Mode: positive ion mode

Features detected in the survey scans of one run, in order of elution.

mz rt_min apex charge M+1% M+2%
688.678 15.64 2.3e1 - - -
570.596 15.64 2.1e1 - - -
659.636 15.64 1.9e1 - - -
103.962 15.64 1.8e1 - - -
136.024 15.64 1.4e1 - - -
182.192 15.64 1.2e1 - - -
580.586 15.65 5.4e1 - - -
639.666 15.65 2.2e1 - - -
617.420 15.65 2.1e1 - - -
526.539 15.66 3.9e1 - - -
602.562 15.66 3.9e1 - - -
623.637 15.66 3.0e1 - - -
661.452 15.66 2.2e1 - - -
680.712 15.66 2.1e1 - - -
608.605 15.67 5.3e1 - - -
634.631 15.67 4.8e1 - - -
182.964 15.67 4.4e1 - - -
145.959 15.67 3.3e1 - - -
615.558 15.67 2.2e1 - - -
698.644 15.67 1.8e1 - - -
102.130 15.67 1.7e1 - - -
568.435 15.67 1.7e1 - - -
157.091 15.67 1.1e1 - - -
548.511 15.68 5.2e1 - - -
636.637 15.68 4.9e1 - - -
510.499 15.68 3.7e1 - - -
551.533 15.68 3.0e1 - - -
649.644 15.68 2.3e1 - - -
635.618 15.68 2.2e1 - - -
509.488 15.68 2.0e1 - - -
715.196 15.68 1.6e1 - - -
590.561 15.69 5.6e1 1 60 -
524.517 15.69 5.2e1 - - -
658.631 15.69 3.8e1 - - -
661.649 15.69 2.3e1 - - -
569.581 15.69 2.3e1 - - -
545.491 15.69 1.3e1 - - -
504.457 15.69 1.3e1 - - -
581.585 15.69 3.7e1 - - -
223.991 15.69 3.5e1 - - -
579.561 15.69 3.3e1 - - -
672.644 15.69 3.2e1 - - -
496.481 15.69 2.9e1 - - -
471.334 15.69 2.5e1 - - -
520.478 15.69 2.5e1 - - -
406.337 15.70 5.5e1 - - -
338.343 15.70 4.9e1 - - -
596.605 15.70 4.7e1 - - -
165.995 15.70 3.7e1 - - -
534.509 15.70 3.0e1 - - -
633.608 15.70 2.9e1 - - -
494.456 15.70 2.8e1 - - -
537.516 15.70 2.6e1 - - -
617.434 15.70 2.5e1 - - -
472.477 15.70 1.2e1 - - -
414.269 15.70 1.1e1 - - -
642.602 15.71 2.8e1 - - -
595.597 15.71 2.7e1 - - -
513.522 15.71 1.5e1 - - -
102.092 15.71 1.2e1 - - -
529.373 15.72 4.4e1 - - -
646.623 15.72 4.1e1 - - -
664.667 15.72 3.6e1 - - -
532.486 15.72 3.1e1 - - -
549.511 15.72 3.0e1 - - -
617.573 15.72 2.9e1 - - -
570.588 15.72 2.5e1 - - -
645.614 15.72 1.7e1 - - -
587.540 15.72 1.5e1 - - -
634.622 15.73 5.0e1 - - -
579.570 15.73 3.7e1 - - -
273.162 15.73 1.9e1 - - -
492.453 15.73 1.5e1 - - -
689.677 15.73 1.5e1 - - -
655.585 15.73 1.1e1 - - -
182.967 15.74 4.6e1 - - -
610.617 15.74 4.1e1 - - -
141.959 15.74 3.6e1 - - -
614.567 15.74 2.7e1 - - -
443.334 15.74 1.4e1 - - -
113.517 15.74 1.3e1 - - -
610.636 15.75 3.5e1 - - -
546.496 15.75 3.4e1 - - -
607.598 15.75 3.0e1 - - -
507.262 15.75 2.4e1 - - -
618.424 15.75 1.3e1 - - -
648.643 15.75 5.2e1 - - -
662.657 15.75 4.4e1 - - -
600.546 15.75 4.1e1 - - -
602.568 15.75 4.1e1 - - -
145.956 15.75 3.4e1 - - -
245.881 15.75 2.0e1 - - -
229.143 15.75 1.7e1 - - -
533.499 15.75 1.7e1 - - -
301.149 15.76 2.0e1 - - -
182.962 15.77 4.3e1 - - -
664.674 15.77 3.7e1 - - -
639.658 15.77 2.2e1 - - -
100.960 15.77 2.0e1 - - -
140.961 15.77 2.0e1 - - -
